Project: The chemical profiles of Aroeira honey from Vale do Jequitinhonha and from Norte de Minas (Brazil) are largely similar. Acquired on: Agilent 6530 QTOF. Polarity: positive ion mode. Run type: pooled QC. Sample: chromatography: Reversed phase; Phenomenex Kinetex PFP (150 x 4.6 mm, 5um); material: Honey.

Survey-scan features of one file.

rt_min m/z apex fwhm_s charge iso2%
2.83 411.087 1.3e3 6 - -
2.83 467.133 1.1e3 7 - -
2.83 253.063 1.1e3 5 - -
2.83 396.180 1.1e3 5 - -
2.84 125.071 4.7e3 9 - -
2.84 173.029 2.9e3 14 - -
2.84 465.068 2.4e3 8 - -
2.84 288.083 2.1e3 6 - -
2.84 300.978 1.7e3 7 - -
2.84 208.103 1.4e3 5 - -
2.84 207.030 1.3e3 21 - -
2.84 192.043 1.3e3 13 - -
2.84 607.116 1.3e3 6 - -
2.85 110.048 4.0e3 4 - -
2.85 319.150 1.8e3 11 - -
2.85 273.080 1.6e3 5 - -
2.85 411.093 1.5e3 9 - -
2.85 176.033 1.5e3 10 - -
2.85 283.040 1.1e3 15 - -
2.86 322.117 1.7e3 2 - -
2.86 198.046 1.3e3 18 - -
2.86 149.058 1.1e3 4 - -
2.86 301.052 1.1e3 5 - -
2.86 415.052 1.1e3 3 - -
2.86 280.063 2.7e3 7 - -
2.86 272.965 2.2e3 24 - -
2.86 417.049 1.7e3 21 - -
2.86 337.161 1.5e3 4 - -
2.86 599.105 1.4e3 6 - -
2.86 439.057 1.2e3 8 - -
2.86 144.023 1.2e3 19 - -
2.86 358.135 1.2e3 4 - -
2.86 374.174 1.1e3 6 - -
2.87 114.948 4.0e3 22 - -
2.87 319.064 3.7e3 9 - -
2.87 145.010 3.1e3 26 - -
2.87 310.150 1.5e3 5 - -
2.87 335.133 1.3e3 4 - -
2.88 296.125 4.0e3 10 - -
2.88 451.032 2.3e3 21 - -
2.88 597.110 2.2e3 17 - -
2.88 136.994 1.5e3 3 - -
2.88 168.958 1.5e3 12 - -
2.88 276.144 1.4e3 19 - -
2.88 510.152 1.4e3 21 - -
2.89 124.039 3.1e3 8 - -
2.89 140.986 2.5e3 43 - -
2.89 231.020 1.4e3 10 - -
2.89 481.153 1.3e3 12 - -
2.89 215.016 1.2e3 3 - -
2.89 348.164 1.1e3 7 - -
2.90 130.993 2.3e3 23 - -
2.90 120.056 1.7e3 7 - -
2.90 451.141 1.4e3 8 - -
2.90 244.945 1.4e3 8 - -
2.90 112.955 1.3e3 8 - -
2.91 280.997 1.3e3 12 - -
2.91 453.027 1.1e3 12 - -
2.92 333.081 2.2e3 6 - -
2.92 313.100 2.0e3 6 - -
2.92 168.067 1.4e3 5 - -
2.92 185.007 1.3e3 5 - -
2.92 126.948 4.8e3 21 - -
2.92 277.089 1.9e3 7 - -
2.92 305.134 1.9e3 9 - -
2.92 161.025 1.5e3 5 - -
2.92 261.032 1.4e3 6 - -
2.93 304.105 1.2e3 12 - -
2.94 124.992 2.7e3 20 - -
2.94 252.957 1.9e3 27 - -
2.94 276.077 1.6e3 7 - -
2.94 205.060 1.4e3 10 - -
2.94 258.132 1.4e3 6 - -
2.94 136.077 1.3e3 8 - -
2.94 423.110 1.3e3 5 - -
2.94 114.058 1.1e3 5 - -
2.95 280.137 2.9e3 7 - -
2.95 433.023 2.6e3 5 - -
2.95 288.107 2.4e3 6 - -
2.95 259.082 2.1e3 9 - -
2.95 200.091 1.8e3 7 - -
2.95 479.048 1.3e3 19 - -
2.95 332.966 1.2e3 15 - -
2.95 139.038 1.2e3 6 - -
2.95 382.145 1.1e3 8 - -
2.96 217.120 2.2e3 9 - -
2.96 316.994 1.9e3 12 - -
2.96 167.025 1.7e3 3 - -
2.96 138.091 1.5e3 3 - -
2.96 244.941 1.5e3 24 - -
2.96 122.968 1.2e3 5 - -
2.96 143.082 1.1e3 13 - -
2.96 219.048 1.1e3 6 - -
2.97 122.097 4.6e3 3 - -
2.97 154.087 3.1e3 9 - -
2.97 202.107 1.4e3 3 - -
2.97 145.105 4.1e3 6 - -
2.97 121.029 3.4e3 5 - -
2.97 437.127 2.2e3 17 - -
2.97 290.093 1.3e3 17 - -
2.97 315.158 1.1e3 3 - -
2.97 399.085 1.1e3 10 - -
2.98 247.079 2.7e3 6 - -
2.98 203.099 1.8e3 6 - -
2.98 279.159 1.5e3 8 - -
2.98 215.015 1.1e3 4 - -
2.99 279.040 2.3e3 12 - -
2.99 497.058 2.0e3 16 - -
2.99 200.094 1.7e3 6 - -
2.99 362.103 1.4e3 5 - -
2.99 449.073 1.1e3 5 - -
3.00 149.062 1.7e3 2 - -
3.00 150.078 1.6e3 6 - -
3.00 161.060 1.4e3 8 - -
3.00 427.077 1.3e3 9 - -
3.00 351.068 1.3e3 5 - -
3.00 293.062 1.2e3 3 - -
3.00 333.076 1.2e3 8 - -
3.00 127.073 1.2e3 22 - -
3.00 376.160 1.1e3 11 - -
3.01 333.113 1.8e3 6 - -
3.01 205.064 1.4e3 8 - -
3.01 272.114 1.2e3 8 - -
3.01 119.089 1.1e3 10 - -
3.01 139.057 1.1e3 7 - -
3.02 274.133 1.5e3 6 - -
3.02 322.147 1.4e3 14 - -
3.02 129.015 1.2e3 11 - -
3.02 622.253 1.2e3 4 - -
3.03 185.037 1.7e3 4 - -
3.03 294.109 1.3e3 6 - -
3.03 129.007 1.2e3 10 - -
3.03 302.085 2.0e3 7 - -
3.03 167.032 1.9e3 8 - -
3.04 273.105 1.1e3 8 - -
3.04 231.046 1.1e3 6 - -
3.04 142.946 1.1e3 4 - -
3.05 172.097 5.1e3 5 1 -
3.05 144.066 4.2e3 4 - -
3.05 146.090 4.0e3 4 - -
3.05 180.975 1.2e3 8 - -
3.05 202.110 1.2e3 8 - -
3.05 219.048 1.1e3 4 - -
3.05 291.043 1.1e3 12 - -
3.06 316.996 1.8e3 7 - -
3.06 244.944 1.4e3 10 - -
3.06 239.017 1.3e3 10 - -
3.06 263.063 1.1e3 5 - -
3.06 271.261 1.1e3 5 - -
3.07 261.096 3.5e3 5 - -
3.07 112.078 2.5e3 6 - -
3.07 114.056 1.4e3 7 - -
3.07 112.992 1.2e3 13 - -
3.08 393.297 1.6e3 8 - -
3.08 140.960 1.6e3 18 - -
3.08 189.013 1.3e3 6 - -
3.08 451.145 1.1e3 10 - -
3.08 361.165 1.1e3 13 - -
3.09 265.024 4.0e3 27 - -
3.09 112.956 1.3e3 9 - -
3.09 128.986 1.1e3 7 - -
3.10 314.085 3.5e3 5 1 -
3.10 393.100 2.5e3 18 - -
3.10 381.142 1.9e3 10 - -
3.10 172.061 1.7e3 3 - -
3.10 126.968 1.2e3 7 - -
3.11 298.115 3.8e3 11 - -
3.11 156.102 2.3e3 5 - -
3.11 130.049 2.0e3 4 - -
3.11 174.113 1.9e3 3 - -
3.11 187.019 1.5e3 7 - -
3.12 174.967 2.7e3 8 - -
3.12 331.101 1.9e3 22 - -
3.12 128.108 1.9e3 6 - -
3.12 242.105 1.4e3 7 - -
3.12 125.022 1.1e3 20 - -
3.13 109.052 1.7e3 6 - -
3.13 114.092 1.5e3 8 - -
3.13 258.132 1.5e3 4 - -
3.13 168.066 1.1e3 5 - -
3.13 242.064 1.7e3 3 - -
3.13 303.121 1.6e3 6 - -
3.13 113.023 1.6e3 18 - -
3.13 100.957 1.3e3 22 - -
3.13 507.128 1.3e3 4 - -
3.13 180.978 1.1e3 4 - -
3.14 161.067 3.7e3 8 - -
3.14 198.113 2.7e3 11 - -
3.14 345.074 1.2e3 5 - -
3.14 133.928 1.2e3 13 - -
3.15 254.995 1.8e3 19 - -
3.15 170.082 1.5e3 9 - -
3.15 254.953 1.1e3 3 - -
3.16 465.122 2.1e3 19 - -
3.16 316.993 1.8e3 7 - -
3.16 242.102 1.2e3 9 - -
3.17 180.975 1.2e3 8 - -
3.18 118.920 2.2e3 13 - -
3.18 254.997 2.1e3 7 - -
3.18 395.113 1.9e3 9 - -
3.18 144.981 1.9e3 26 - -
3.19 236.150 4.9e3 6 - -
3.19 133.926 1.1e3 5 - -
3.19 109.945 1.6e3 5 - -
3.20 122.097 3.2e3 3 - -
3.20 122.965 1.9e3 3 - -
3.20 201.007 1.4e3 10 - -
3.20 125.929 1.2e3 3 - -
3.20 105.070 1.1e3 4 - -
3.21 315.157 1.6e3 3 - -
3.21 316.998 1.6e3 9 - -
3.21 255.271 1.4e3 2 - -
3.21 146.081 1.4e3 9 - -
3.21 126.966 1.3e3 4 - -
3.21 415.076 1.2e3 12 - -
3.21 105.034 1.1e3 8 - -
3.22 186.113 1.5e3 4 - -
3.23 162.075 2.3e3 5 - -
3.23 292.149 1.6e3 8 - -
3.23 249.048 1.2e3 5 - -
3.23 273.182 1.1e3 3 - -
3.24 141.958 1.2e3 10 - -
3.24 112.049 1.1e3 3 - -
3.24 185.042 2.1e3 5 - -
3.24 166.961 1.4e3 17 - -
3.24 234.989 1.3e3 14 - -
3.25 157.008 2.5e3 19 - -
3.25 198.971 1.5e3 8 - -
3.25 359.096 1.5e3 4 - -
3.25 189.011 1.1e3 8 - -
3.26 246.134 1.8e3 6 - -
3.26 219.047 1.4e3 12 - -
3.27 128.987 2.3e3 5 - -
3.27 142.992 1.9e3 8 - -
3.27 232.129 1.6e3 6 - -
3.27 219.017 1.5e3 7 - -
3.27 159.023 1.1e3 12 - -
3.27 272.965 1.1e3 3 - -
3.27 192.975 1.1e3 4 - -
3.28 290.123 1.6e3 5 - -
3.28 249.043 1.2e3 9 - -
3.29 174.991 1.6e3 13 - -
3.29 435.062 1.6e3 6 - -
3.29 353.303 1.1e3 23 - -
3.30 113.964 2.8e3 7 - -
3.30 219.019 1.4e3 23 - -
3.30 167.034 1.3e3 9 - -
3.31 280.105 1.3e3 3 - -
3.31 263.076 1.1e3 3 - -
3.32 261.095 4.0e3 7 - -
3.32 118.918 2.6e3 10 - -
3.32 316.994 1.4e3 6 - -
3.33 172.098 2.4e3 3 - -
3.33 184.098 1.5e3 3 - -
3.33 180.974 1.1e3 8 - -
3.34 464.374 2.0e3 3 - -
3.34 142.087 1.4e3 7 - -
3.35 288.108 1.1e3 8 - -
3.35 279.038 1.1e3 11 - -
3.35 219.050 1.1e3 9 - -
3.36 424.182 3.2e3 5 - -
3.36 143.019 1.7e3 4 - -
3.36 126.946 1.5e3 5 - -
3.36 174.969 1.4e3 9 - -
3.36 287.074 1.1e3 3 - -
3.37 182.082 4.8e3 2 - -
3.37 437.129 4.6e3 3 - -
3.37 200.128 3.7e3 4 1 -
3.37 509.149 3.3e3 3 - -
3.37 130.086 3.2e3 3 - -
3.37 380.191 2.3e3 3 - -
3.37 140.108 2.2e3 3 - -
3.37 186.113 2.1e3 5 - -
3.37 160.134 2.0e3 2 - -
3.37 358.150 2.0e3 2 - -
3.37 318.154 1.7e3 2 - -
3.37 374.181 1.7e3 3 - -
3.37 304.103 1.5e3 5 - -
3.37 114.093 1.4e3 4 - -
3.37 201.008 1.3e3 7 - -
3.37 332.135 1.3e3 3 - -
3.37 479.137 1.2e3 3 - -
3.37 116.107 1.2e3 5 - -
3.37 182.995 1.2e3 6 - -
3.37 123.048 1.2e3 10 - -
3.37 136.076 1.2e3 5 - -
3.37 160.099 1.2e3 2 - -
3.38 342.155 5.1e3 4 1 -
3.38 292.148 4.4e3 4 1 -
3.38 150.089 4.1e3 3 - -
3.38 331.101 3.9e3 5 - -
3.38 114.055 3.8e3 3 - -
3.38 192.066 3.7e3 3 - -
3.38 378.177 3.6e3 4 1 -
3.38 393.137 3.5e3 4 - -
3.38 296.077 3.1e3 3 - -
3.38 465.121 3.0e3 3 - -
3.38 231.085 2.9e3 4 - -
3.38 142.051 2.7e3 4 - -
3.38 180.067 2.5e3 2 - -
3.38 276.094 2.2e3 5 - -
3.38 451.144 2.0e3 3 - -
3.38 392.194 1.9e3 3 - -
3.38 210.079 1.8e3 4 - -
3.38 290.160 1.8e3 5 - -
3.38 333.117 1.7e3 5 - -
3.38 436.195 1.6e3 4 - -
3.38 107.050 1.6e3 4 - -
3.38 348.104 1.5e3 3 - -
3.38 540.232 1.4e3 3 - -
3.38 317.122 1.4e3 4 - -
3.38 349.107 1.4e3 4 - -
3.38 126.056 1.3e3 2 - -
3.38 144.066 1.3e3 3 - -
3.38 474.161 1.3e3 2 - -
3.38 164.071 1.2e3 3 - -
3.38 162.076 1.2e3 7 - -
3.38 270.133 1.1e3 4 - -
3.38 270.099 1.1e3 8 - -
3.38 361.164 1.1e3 6 - -
3.38 381.999 1.1e3 3 - -
3.39 363.093 5.0e3 4 - -
3.39 361.111 4.2e3 6 - -
3.39 122.097 3.3e3 3 - -
3.39 476.138 3.2e3 4 - -
3.39 125.928 1.8e3 3 - -
3.39 232.132 1.7e3 6 - -
3.39 421.129 1.6e3 2 - -
3.39 107.068 1.6e3 6 - -
3.39 286.092 1.3e3 6 - -
3.39 377.103 1.2e3 3 - -
3.40 150.027 4.7e3 12 1 -
3.40 331.099 3.1e3 4 - -
3.40 158.154 2.4e3 5 - -
3.40 109.944 2.3e3 4 - -
3.40 297.241 2.1e3 7 - -
3.40 122.966 1.6e3 10 - -
3.40 247.080 1.6e3 4 - -
3.40 125.024 1.3e3 6 - -
3.40 305.087 1.2e3 4 - -
3.40 121.030 2.7e3 9 - -
3.40 279.160 1.4e3 9 - -
3.40 398.153 1.3e3 5 - -
3.41 345.061 2.4e3 6 - -
3.41 167.033 1.6e3 6 - -
3.41 315.158 1.5e3 7 - -
3.42 381.145 2.4e3 21 - -
3.42 149.060 2.0e3 12 - -
3.42 140.956 1.9e3 8 - -
3.42 270.967 1.4e3 19 - -
3.42 179.070 1.1e3 3 - -
3.44 441.803 1.2e3 14 - -
3.44 142.906 1.1e3 32 - -
3.45 134.061 1.7e3 8 - -
3.45 102.128 1.5e3 8 - -
3.45 366.107 1.4e3 8 - -
3.46 146.082 1.2e3 8 - -
3.46 116.072 4.1e3 6 - -
3.46 138.964 2.2e3 28 - -
3.47 254.995 1.1e3 4 - -
3.48 265.024 2.5e3 32 - -
3.48 435.058 1.1e3 20 - -
3.51 249.048 1.2e3 2 - -
3.51 149.056 1.4e3 7 - -
3.51 316.996 1.3e3 19 - -
3.52 180.975 1.5e3 5 - -
3.52 116.931 1.5e3 8 - -
3.52 245.063 1.2e3 5 - -
3.52 134.941 1.1e3 5 - -
3.53 180.973 1.2e3 4 - -
3.53 106.973 1.1e3 20 - -
3.54 122.055 1.1e3 7 - -
3.55 166.957 1.2e3 5 - -
3.55 419.317 1.1e3 12 - -
3.56 126.969 1.4e3 29 - -
3.56 141.003 1.1e3 4 - -
3.57 254.996 1.8e3 7 - -
3.57 244.942 1.6e3 46 - -
3.57 145.008 1.1e3 6 - -
3.58 200.128 1.2e3 5 - -
3.59 240.943 2.3e3 101 - -
3.59 116.928 1.2e3 5 - -
3.59 245.067 1.1e3 4 - -
3.60 146.080 1.3e3 24 - -
3.60 279.158 1.2e3 6 - -
3.61 118.919 4.3e3 187 - -
3.61 100.957 2.0e3 17 - -
3.62 414.271 2.2e3 57 - -
3.62 219.048 1.7e3 16 - -
3.62 353.302 1.1e3 19 - -
3.63 174.991 1.8e3 22 - -
3.63 316.992 1.2e3 8 - -
3.64 116.977 4.7e3 181 - -
3.64 120.906 1.1e3 4 - -
3.65 110.071 1.7e3 4 - -
3.65 140.956 1.4e3 4 - -
3.65 273.181 1.3e3 2 - -
3.66 150.027 5.0e3 7 - -
3.66 121.029 3.3e3 9 - -
3.66 122.096 2.5e3 3 - -
